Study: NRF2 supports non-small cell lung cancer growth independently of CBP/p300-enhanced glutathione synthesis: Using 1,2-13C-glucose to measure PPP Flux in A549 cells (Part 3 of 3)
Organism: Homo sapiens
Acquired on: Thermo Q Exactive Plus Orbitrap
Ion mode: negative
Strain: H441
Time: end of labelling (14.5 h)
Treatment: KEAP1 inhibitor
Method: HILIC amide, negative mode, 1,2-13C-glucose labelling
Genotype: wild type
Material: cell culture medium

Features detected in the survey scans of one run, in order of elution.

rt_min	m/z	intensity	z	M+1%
0.13	145.051	4.2e5	-	-
0.13	143.035	3.5e5	-	-
0.13	157.051	3.2e5	-	-
0.13	128.010	2.7e5	-	-
0.13	122.035	2.7e5	-	-
0.13	124.050	1.7e5	-	-
0.13	169.051	1.2e5	-	-
0.14	115.920	6.3e5	-	-
0.14	85.998	5.0e5	-	-
0.14	159.918	2.7e5	-	-
0.14	114.935	7.3e5	-	-
0.14	100.932	5.6e5	-	-
0.14	135.894	4.8e5	-	-
0.14	123.901	4.7e5	-	-
0.14	121.028	4.5e5	-	-
0.14	156.944	3.2e5	-	-
0.14	216.853	2.1e5	-	-
0.14	112.998	1.4e5	-	-
0.14	213.055	1.1e5	-	-
0.14	114.948	9.5e4	-	-
0.15	159.938	7.4e5	1	13
0.15	114.933	6.1e5	-	-
0.15	236.953	4.9e5	-	-
0.15	167.877	4.5e5	-	-
0.15	118.926	3.2e5	-	-
0.15	176.842	2.6e5	-	-
0.15	96.008	2.2e5	-	-
0.15	178.843	2.2e5	-	-
0.15	144.922	1.9e5	-	-
0.15	192.883	1.9e5	-	-
0.15	180.839	1.7e5	-	-
0.15	95.024	1.7e5	-	-
0.15	192.911	1.5e5	-	-
0.15	112.014	1.5e5	-	-
0.15	112.039	1.4e5	-	-
0.15	75.007	1.3e5	-	-
0.15	110.023	1.3e5	-	-
0.15	196.903	1.2e5	-	-
0.15	72.992	1.2e5	-	-
0.15	66.008	1.0e5	-	-
0.15	139.014	9.0e4	-	-
0.15	259.936	8.9e4	-	-
0.15	101.932	8.8e4	-	-
0.15	74.023	8.6e4	-	-
0.15	141.055	7.4e4	-	-
0.15	112.003	7.3e4	-	-
0.15	337.906	1.1e6	-	-
0.15	381.881	7.8e5	-	-
0.15	98.023	6.7e5	-	-
0.15	383.881	6.6e5	-	-
0.15	272.883	5.6e5	-	-
0.15	169.876	4.9e5	-	-
0.15	195.905	4.8e5	-	-
0.15	339.904	4.6e5	-	-
0.15	257.939	3.8e5	-	-
0.15	249.097	3.2e5	-	-
0.15	132.867	2.8e5	-	-
0.15	392.846	2.6e5	-	-
0.15	146.907	2.5e5	-	-
0.15	390.847	2.4e5	-	-
0.15	171.873	2.0e5	-	-
0.15	560.876	2.0e5	-	-
0.15	190.883	1.9e5	-	-
0.15	123.055	1.9e5	-	-
0.15	370.916	1.8e5	-	-
0.15	139.998	1.8e5	-	-
0.15	346.872	1.7e5	-	-
0.15	223.019	1.4e5	-	-
0.15	348.869	1.2e5	-	-
0.15	166.014	1.2e5	-	-
0.15	169.873	1.1e5	-	-
0.15	126.055	1.1e5	-	-
0.15	125.023	9.6e4	-	-
0.15	155.070	9.0e4	-	-
0.15	113.023	9.0e4	-	-
0.15	100.039	8.7e4	-	-
0.15	224.976	8.2e4	-	-
0.15	199.849	8.2e4	-	-
0.15	237.952	8.0e4	-	-
0.15	284.958	8.0e4	-	-
0.15	174.954	8.0e4	-	-
0.15	127.896	7.7e4	-	-
0.15	201.849	7.5e4	-	-
0.15	157.993	7.4e4	-	-
0.15	154.014	7.4e4	-	-
0.15	155.873	7.3e4	-	-
0.15	111.019	7.3e4	-	-
0.16	106.040	9.1e5	-	-
0.16	188.971	1.1e5	-	-
0.16	604.851	1.0e5	-	-
0.16	562.874	9.1e4	-	-
0.16	178.839	9.9e4	-	-
0.17	248.847	4.8e5	-	-
0.17	128.034	1.4e5	-	-
0.17	100.003	1.2e5	-	-
0.17	337.236	8.2e4	-	-
0.17	65.013	1.1e6	-	-
0.17	87.019	8.6e4	-	-
0.17	273.883	1.2e5	-	-
0.17	249.843	8.3e4	-	-
0.18	154.993	2.1e5	-	-
0.18	147.011	1.5e5	-	-
0.19	130.991	8.2e5	-	-
0.19	135.019	2.0e5	-	-
0.19	119.034	1.1e6	-	-
0.19	73.028	1.0e6	-	-
0.19	101.059	7.4e5	-	-
0.19	115.075	7.3e5	-	-
0.19	129.091	5.6e5	1	13
0.19	72.008	2.8e5	-	-
0.19	86.023	2.5e5	-	-
0.19	101.034	1.1e5	-	-
0.19	114.018	1.0e5	-	-
0.19	99.044	1.0e5	-	-
0.20	107.035	2.4e5	-	-
0.20	110.035	1.6e5	-	-
0.20	124.050	1.4e5	-	-
0.20	131.035	1.4e5	-	-
0.20	120.055	1.1e5	-	-
0.21	249.100	4.5e5	-	-
0.21	85.003	4.0e5	-	-
0.21	85.028	1.9e5	-	-
0.21	71.013	1.6e5	-	-
0.21	127.050	9.1e4	-	-
0.21	314.995	8.7e4	-	-
0.21	101.059	8.8e5	-	-
0.21	87.044	7.7e5	-	-
0.22	87.007	1.3e5	-	-
0.22	111.008	1.0e5	-	-
0.22	268.094	8.8e4	-	-
0.22	281.983	7.7e4	-	-
0.23	146.907	1.1e5	-	-
0.23	101.059	7.9e5	-	-
0.23	248.846	4.2e5	-	-
0.23	120.056	1.3e5	-	-
0.23	126.904	1.3e5	-	-
0.23	471.943	1.2e5	-	-
0.23	132.056	1.1e5	-	-
0.26	106.040	1.0e6	-	-
0.26	94.029	7.3e4	-	-
0.27	101.059	8.5e5	1	7
0.27	278.000	2.1e5	-	-
0.27	99.924	1.3e5	-	-
0.28	130.991	9.0e5	-	-
0.28	196.994	2.2e5	-	-
0.28	157.086	1.8e5	-	-
0.28	113.034	8.7e4	-	-
0.28	178.842	8.4e4	-	-
0.28	169.876	2.3e5	-	-
0.29	106.040	7.6e5	-	-
0.29	129.091	6.3e5	-	-
0.29	165.018	1.0e6	-	-
0.29	135.970	9.9e5	-	-
0.29	249.100	4.9e5	-	-
0.29	154.946	1.3e5	-	-
0.29	60.031	1.3e5	-	-
0.29	298.060	8.3e4	-	-
0.30	119.016	1.1e6	-	-
0.30	115.075	8.2e5	-	-
0.30	127.039	9.3e4	-	-
0.31	73.028	8.6e5	-	-
0.32	146.907	1.0e5	-	-
0.32	141.091	1.0e5	-	-
0.32	165.018	9.8e5	-	-
0.32	134.893	9.1e5	-	-
0.32	130.991	9.1e5	-	-
0.32	330.032	4.7e5	-	-
0.32	97.039	1.4e5	-	-
0.33	115.075	7.7e5	-	-
0.33	248.846	4.8e5	-	-
0.33	107.035	2.2e5	-	-
0.33	154.993	1.9e5	-	-
0.33	105.045	1.5e5	-	-
0.33	132.055	1.2e5	-	-
0.33	133.051	1.1e5	-	-
0.33	113.060	9.2e4	-	-
0.34	116.933	1.4e5	-	-
0.34	109.039	3.9e5	-	-
0.34	124.050	1.3e5	-	-
0.34	82.040	1.2e5	-	-
0.34	122.035	1.1e5	-	-
0.34	148.051	9.5e4	-	-
0.35	99.019	1.5e5	-	-
0.36	129.091	5.6e5	-	-
0.37	60.031	1.2e5	-	-
0.37	118.917	7.9e4	-	-
0.38	101.059	6.4e5	-	-
0.38	249.100	4.7e5	-	-
0.38	116.971	8.2e4	-	-
0.38	130.991	8.8e5	-	-
0.38	169.876	2.0e5	-	-
0.38	127.075	1.1e5	-	-
0.38	354.086	1.1e5	-	-
0.38	116.968	8.1e4	-	-
0.38	241.181	8.6e4	-	-
0.40	106.040	5.6e5	-	-
0.40	248.846	4.7e5	-	-
0.40	248.994	2.2e5	-	-
0.40	72.008	1.6e5	-	-
0.40	248.948	1.3e5	-	-
0.40	249.002	1.2e5	-	-
0.41	145.050	1.5e5	-	-
0.41	118.040	1.0e5	-	-
0.41	134.035	7.8e4	-	-
0.41	116.933	1.2e5	-	-
0.42	115.075	6.8e5	-	-
0.42	169.876	1.9e5	-	-
0.42	287.984	9.6e4	-	-
0.42	173.957	9.4e4	-	-
0.43	302.055	1.4e5	-	-
0.44	249.100	5.0e5	-	-
0.44	116.971	8.2e4	-	-
0.45	61.019	1.3e5	-	-
0.45	116.933	1.1e5	-	-
0.45	91.029	7.8e5	-	-
0.45	63.991	9.2e4	-	-
0.45	606.850	9.1e4	-	-
0.45	398.123	8.7e4	-	-
0.46	130.991	7.7e5	-	-
0.46	140.985	3.4e5	-	-
0.46	136.990	1.6e5	-	-
0.46	169.876	2.1e5	-	-
0.47	248.846	4.5e5	-	-
0.47	129.990	8.7e4	-	-
0.47	350.860	7.3e4	-	-
0.47	146.907	9.3e4	-	-
0.48	248.944	8.1e4	-	-
0.49	89.023	1.1e5	-	-
0.49	348.042	8.1e4	-	-
0.49	106.040	9.1e5	-	-
0.50	129.091	5.3e5	-	-
0.50	155.107	1.0e5	-	-
0.52	124.050	1.1e5	-	-
0.52	132.056	8.2e4	-	-
0.52	148.050	8.1e4	-	-
0.53	249.095	1.3e5	-	-
0.53	61.972	1.1e5	-	-
0.54	117.927	1.0e6	-	-
0.54	134.893	8.7e5	-	-
0.54	130.991	8.1e5	-	-
0.54	116.933	1.4e5	-	-
0.54	166.022	1.2e5	-	-
0.54	369.097	8.7e4	-	-
0.54	248.952	1.6e5	-	-
0.54	169.122	1.4e5	-	-
0.54	237.951	8.0e4	-	-
0.54	117.054	7.7e4	-	-
0.55	148.969	1.0e5	-	-
0.55	248.948	9.2e4	-	-
0.55	209.934	7.2e4	-	-
0.56	172.957	7.8e5	-	-
0.56	115.075	6.1e5	-	-
0.56	249.100	4.9e5	-	-
0.56	140.985	3.8e5	-	-
0.56	119.946	2.1e5	-	-
0.56	156.990	7.9e5	-	-
0.56	313.931	3.2e5	-	-
0.56	169.876	1.9e5	-	-
0.56	286.912	1.5e5	-	-
0.56	425.123	1.2e5	-	-
0.56	248.944	7.6e4	-	-
0.57	112.954	8.1e4	-	-
0.57	116.971	7.6e4	-	-
0.57	134.893	8.0e5	-	-
0.57	129.091	5.6e5	-	-
0.58	248.846	4.5e5	-	-
0.58	99.924	1.3e5	-	-
0.59	106.040	1.0e6	-	-
0.59	116.971	8.9e4	-	-
0.60	130.991	8.2e5	-	-
0.60	169.876	1.9e5	-	-
0.60	314.930	1.1e5	-	-
0.60	95.951	1.0e5	-	-
0.61	173.003	1.3e5	-	-
0.61	99.924	1.0e5	-	-
0.61	460.104	9.3e4	-	-
0.61	153.030	8.2e4	-	-
0.62	100.003	7.9e4	-	-
0.62	397.108	7.3e4	-	-
0.63	249.099	4.6e5	-	-
0.63	185.060	7.3e4	-	-
0.64	106.040	3.8e5	-	-
0.65	305.082	4.3e5	1	21
0.65	130.991	7.7e5	-	-
0.65	134.893	7.7e5	-	-
0.65	266.078	7.9e4	-	-
0.66	169.876	2.0e5	-	-
0.66	310.902	7.5e4	-	-
0.67	73.028	6.5e5	-	-
0.67	118.926	2.6e5	-	-
0.67	118.029	1.5e5	-	-
0.67	232.979	1.2e5	-	-
0.67	146.907	9.9e4	-	-
0.67	235.953	8.9e5	-	-
0.67	130.991	8.3e5	-	-
0.67	210.931	2.6e5	-	-
0.67	169.876	1.8e5	-	-
0.67	256.961	1.0e5	-	-
0.67	292.946	8.5e4	-	-
0.67	138.018	8.4e4	-	-
0.67	294.982	7.8e4	-	-
0.68	132.922	1.6e5	-	-
0.68	143.990	1.1e5	-	-
0.68	162.939	7.4e4	-	-
0.69	169.876	2.1e5	-	-
0.69	106.040	1.1e6	-	-
0.69	135.044	8.4e4	-	-
0.70	121.028	6.3e5	-	-
0.70	248.846	4.9e5	-	-
0.70	213.055	3.4e5	1	17
0.70	116.886	7.4e4	-	-
0.70	135.044	7.3e4	-	-
0.71	232.924	2.3e5	-	-
0.71	187.046	8.7e4	-	-
0.71	156.997	2.2e5	-	-
0.71	119.946	2.1e5	-	-
0.72	208.934	6.9e5	-	-
0.72	112.984	5.8e5	-	-
0.72	121.943	1.0e5	-	-
0.72	249.002	9.7e4	-	-
0.72	116.971	9.5e4	-	-
0.74	60.019	1.8e5	-	-
0.74	60.031	1.4e5	-	-
0.74	249.100	4.6e5	-	-
0.74	327.087	1.0e5	-	-
0.76	115.002	1.8e5	-	-
0.76	120.037	1.0e5	-	-
0.77	106.040	1.1e6	-	-
0.77	107.035	1.6e5	-	-
0.77	134.893	8.9e5	-	-
0.78	248.845	4.8e5	-	-
0.78	249.103	3.4e5	-	-
0.78	248.948	8.1e4	-	-
0.78	288.909	8.4e4	-	-
0.78	95.980	8.3e4	-	-
0.79	328.070	1.1e5	-	-
0.80	61.019	1.2e5	-	-
0.80	116.933	1.2e5	-	-
0.80	141.923	8.0e4	-	-
0.81	118.003	8.5e4	-	-
0.81	105.959	5.1e5	-	-
0.81	273.127	4.0e5	2	44
0.81	90.008	2.8e5	-	-
0.81	122.024	2.8e5	-	-
0.81	169.876	2.4e5	-	-
0.82	107.035	1.6e5	-	-
0.83	321.210	2.2e5	-	-
0.83	473.282	2.2e5	-	-
0.83	98.948	2.0e5	-	-
0.83	303.013	1.6e5	-	-
0.83	100.945	9.2e4	-	-
0.83	421.226	8.4e4	-	-
0.83	250.981	7.5e4	-	-
0.83	350.125	9.5e4	-	-
0.84	94.003	2.1e5	-	-
0.84	309.174	1.7e5	-	-
0.84	439.113	1.1e5	-	-
0.84	132.019	1.5e5	-	-
0.85	279.163	1.3e5	-	-
0.85	487.289	7.4e4	-	-
0.85	106.040	8.9e5	-	-
0.85	135.894	2.0e5	-	-
0.86	339.200	6.1e5	1	21
0.86	93.008	1.9e5	-	-
0.86	353.200	1.1e5	-	-
0.86	171.831	1.0e5	-	-
0.86	305.023	8.3e4	-	-
0.86	169.833	2.1e5	-	-
0.86	305.215	1.4e5	-	-
0.86	96.959	1.1e5	-	-
0.86	132.899	1.0e5	-	-
0.87	187.006	3.8e5	-	-
0.87	601.533	1.6e5	1	38
0.87	319.231	1.3e5	-	-
0.87	327.180	1.2e5	-	-
0.87	291.007	1.1e5	-	-
0.88	158.974	3.4e5	-	-
0.88	172.990	1.4e5	-	-
0.88	279.127	9.6e4	-	-
0.88	299.149	8.1e4	-	-
0.88	341.160	7.7e4	-	-
0.88	107.024	7.5e4	-	-
0.88	136.973	9.3e4	-	-
0.89	91.021	5.2e5	-	-
0.89	249.099	4.7e5	-	-
0.89	100.932	3.7e5	-	-
0.89	250.144	2.5e5	1	18
0.89	321.174	2.2e5	-	-
0.89	167.836	2.0e5	-	-
0.89	291.200	1.0e5	-	-
0.89	281.143	7.9e4	-	-
0.89	273.016	7.4e4	-	-
0.90	529.462	7.2e5	-	-
0.90	519.405	2.8e5	-	-
0.90	471.943	1.7e5	-	-
0.90	137.966	1.6e5	-	-
0.90	377.282	9.4e4	-	-
0.90	415.853	8.1e4	-	-
0.90	241.010	7.4e4	-	-
0.90	277.184	7.3e4	-	-
